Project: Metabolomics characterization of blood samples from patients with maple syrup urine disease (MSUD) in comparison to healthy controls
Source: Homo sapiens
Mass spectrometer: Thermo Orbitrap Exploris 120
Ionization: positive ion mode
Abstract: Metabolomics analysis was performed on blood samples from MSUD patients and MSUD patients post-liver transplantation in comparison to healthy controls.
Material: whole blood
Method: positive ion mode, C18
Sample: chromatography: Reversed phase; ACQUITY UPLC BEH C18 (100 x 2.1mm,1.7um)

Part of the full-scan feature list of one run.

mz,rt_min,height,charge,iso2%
365.1917,2.57,1.1e6,-,-
246.1445,2.58,2.2e6,-,-
312.1911,2.58,1.1e6,-,-
100.0247,2.59,6.2e6,-,-
229.1543,2.59,7.1e6,1,-
241.1542,2.59,1.8e6,-,-
330.1674,2.60,1.7e6,2,-
152.0387,2.60,1.1e6,-,-
334.1600,2.60,8.6e5,-,-
103.1120,2.61,6.3e6,-,-
253.1177,2.61,1.5e6,-,-
358.1965,2.61,1.1e6,-,-
490.7428,2.61,1.1e6,2,-
146.1174,2.62,9.1e6,1,-
123.0404,2.62,5.8e6,-,-
88.0761,2.63,6.0e6,-,-
94.5458,2.63,2.2e6,-,-
280.1286,2.63,1.9e6,-,-
101.0255,2.63,9.7e5,-,-
117.9906,2.63,7.8e5,-,-
74.5311,2.63,1.3e6,-,-
84.0960,2.63,1.3e6,-,-
338.1339,2.64,2.5e6,1,-
84.0674,2.64,1.5e6,-,-
209.1646,2.64,1.4e6,-,-
235.1073,2.64,1.0e6,-,-
308.6859,2.64,8.0e5,-,-
362.1550,2.64,7.9e5,-,-
110.0089,2.65,9.6e6,1,-
100.0247,2.65,6.8e6,-,-
272.2327,2.65,1.0e6,-,-
337.1496,2.65,9.9e5,-,-
141.0064,2.65,8.3e5,-,-
231.1700,2.66,2.8e6,-,-
88.1125,2.66,2.6e6,-,-
327.8411,2.66,2.0e6,3,-
95.0493,2.66,1.1e6,-,-
114.0735,2.66,9.4e6,-,-
84.0951,2.66,1.6e6,-,-
239.1486,2.66,9.7e5,-,-
102.0916,2.67,8.6e6,-,-
223.1074,2.67,2.8e6,-,-
330.2017,2.67,1.3e6,-,-
149.0477,2.67,8.9e5,-,-
110.0089,2.68,1.1e7,-,-
103.1120,2.68,7.7e6,-,-
83.5364,2.68,4.7e6,-,-
130.0651,2.69,1.3e7,1,-
132.1019,2.69,1.1e7,-,-
132.0807,2.69,7.8e6,1,-
365.1809,2.69,2.2e6,2,-
169.0457,2.69,1.1e6,-,-
99.5315,2.69,1.1e6,-,-
409.1857,2.69,1.1e6,-,-
167.0127,2.69,9.4e5,-,-
141.0508,2.69,9.1e5,-,-
401.2254,2.69,8.7e5,-,-
120.0237,2.69,8.5e5,-,-
119.0554,2.69,8.4e5,-,-
170.0600,2.70,6.9e6,1,-
88.0761,2.70,6.8e6,1,-
273.0715,2.70,3.8e6,-,-
143.0728,2.70,3.5e6,-,-
227.0786,2.70,2.7e6,-,-
160.0756,2.70,2.5e6,-,-
142.0650,2.70,2.3e6,-,-
463.2270,2.70,2.0e6,3,-
221.0918,2.70,1.9e6,-,-
115.0544,2.70,1.9e6,-,-
206.0945,2.70,1.6e6,-,-
94.5473,2.70,1.4e6,-,-
113.0599,2.70,1.2e6,-,-
157.0759,2.70,1.1e6,-,-
407.1704,2.70,8.4e5,-,-
423.2206,2.70,8.0e5,-,-
363.1601,2.70,1.9e6,3,-
125.0380,2.70,9.1e5,-,-
91.0546,2.71,1.3e7,-,-
237.1230,2.71,1.4e6,-,-
136.0617,2.72,3.0e6,-,-
361.1533,2.73,1.5e6,-,-
211.0926,2.73,9.5e5,-,-
268.0216,2.74,8.7e6,-,-
183.0207,2.74,4.7e6,-,-
202.0998,2.74,4.4e6,-,-
203.0418,2.74,3.9e6,-,-
102.0467,2.74,3.4e6,-,-
104.0497,2.74,3.1e6,-,-
335.1051,2.74,2.8e6,-,-
156.0762,2.74,2.6e6,-,-
309.0481,2.74,2.3e6,-,-
202.0234,2.74,1.6e6,-,-
129.1274,2.74,1.4e6,-,-
243.0526,2.74,1.3e6,-,-
303.0534,2.74,1.3e6,-,-
101.0392,2.74,1.1e6,-,-
201.0446,2.74,1.0e7,-,-
222.0290,2.74,7.6e6,-,-
270.0190,2.74,4.5e6,-,-
622.0923,2.74,3.8e6,-,-
620.0953,2.74,3.5e6,-,-
125.0156,2.74,3.0e6,-,-
421.0558,2.74,2.7e6,-,-
328.0792,2.74,2.7e6,-,-
182.0364,2.74,2.4e6,-,-
202.0279,2.74,2.1e6,-,-
77.0395,2.74,1.8e6,-,-
157.0361,2.74,1.8e6,-,-
224.0259,2.74,1.6e6,-,-
127.0125,2.74,1.3e6,-,-
80.1422,2.74,1.2e6,-,-
202.0330,2.75,6.0e6,-,-
165.0100,2.75,5.6e6,-,-
202.0947,2.75,5.2e6,-,-
95.0495,2.75,4.5e6,-,-
138.0234,2.75,3.4e6,-,-
156.0026,2.75,2.7e6,-,-
156.0734,2.75,2.5e6,-,-
202.0666,2.75,2.2e6,-,-
423.0528,2.75,2.0e6,-,-
167.0070,2.75,1.9e6,-,-
283.9993,2.75,1.8e6,-,-
83.0689,2.75,1.6e6,-,-
139.1116,2.75,1.4e6,-,-
89.0390,2.75,1.3e6,-,-
113.0154,2.75,1.3e6,-,-
336.0851,2.75,1.2e6,-,-
286.0322,2.76,4.4e6,-,-
391.1077,2.76,2.5e6,-,-
269.0234,2.76,1.8e6,-,-
139.0307,2.76,1.1e6,-,-
313.1307,2.77,4.5e6,-,-
144.0654,2.77,3.0e6,-,-
260.0433,2.77,2.1e6,-,-
389.2021,2.77,1.9e6,-,-
261.1262,2.77,1.1e6,-,-
202.0532,2.77,8.7e6,-,-
192.0688,2.77,6.4e6,-,-
214.0504,2.77,2.3e6,-,-
463.2358,2.77,1.6e6,-,-
135.0804,2.77,1.0e6,-,-
83.0380,2.79,4.4e6,-,-
376.1705,2.79,1.8e6,-,-
99.5315,2.79,1.4e6,-,-
348.1757,2.80,1.8e6,-,-
382.1951,2.80,1.5e6,-,-
200.0386,2.80,5.8e6,-,-
91.0577,2.80,4.0e6,-,-
195.1014,2.80,2.8e6,-,-
396.8427,2.80,1.9e6,3,-
274.6462,2.80,1.5e6,-,-
111.0394,2.80,1.2e6,-,-
103.0506,2.80,1.1e6,-,-
101.0600,2.80,1.0e6,-,-
295.1283,2.80,1.0e6,-,-
145.1222,2.80,9.6e5,-,-
202.0160,2.80,9.4e5,-,-
95.0494,2.81,1.8e6,-,-
244.6573,2.81,1.4e6,-,-
411.9542,2.81,9.1e5,-,-
94.5459,2.82,2.8e6,-,-
393.9694,2.82,2.5e6,-,-
143.0071,2.82,1.9e6,-,-
237.1229,2.82,1.3e6,-,-
548.9357,2.82,1.2e6,-,-
524.9567,2.83,1.7e6,3,-
394.2200,2.83,1.4e6,-,-
133.1049,2.83,1.1e6,-,-
332.1807,2.83,1.1e6,-,-
251.1637,2.83,1.1e6,-,-
471.7473,2.83,1.0e6,-,-
99.0808,2.83,9.5e5,-,-
143.9967,2.83,8.3e5,-,-
368.1443,2.83,8.2e5,-,-
123.0442,2.83,7.9e5,-,-
113.0599,2.84,1.2e6,-,-
269.0875,2.84,7.8e5,-,-
73.5323,2.84,7.3e6,-,-
85.1016,2.84,2.0e6,-,-
209.1645,2.84,2.0e6,-,-
272.2327,2.84,1.1e6,-,-
258.6602,2.84,9.1e5,-,-
108.0810,2.84,8.5e5,-,-
185.1331,2.84,8.3e5,-,-
102.0916,2.85,1.0e7,-,-
249.1570,2.85,4.0e6,-,-
202.0527,2.85,2.1e6,-,-
447.9876,2.85,1.9e6,2,-
318.1653,2.85,1.3e6,-,-
124.0411,2.85,9.0e5,-,-
300.2011,2.85,8.9e5,-,-
375.4293,2.85,8.1e5,-,-
283.1746,2.85,7.8e5,-,-
98.9845,2.86,1.2e6,-,-
79.0184,2.86,1.0e6,-,-
499.9027,2.86,9.9e5,3,-
412.2043,2.86,8.4e5,-,-
180.1017,2.87,1.2e7,1,-
83.0390,2.87,3.4e6,-,-
596.9821,2.87,2.0e6,3,-
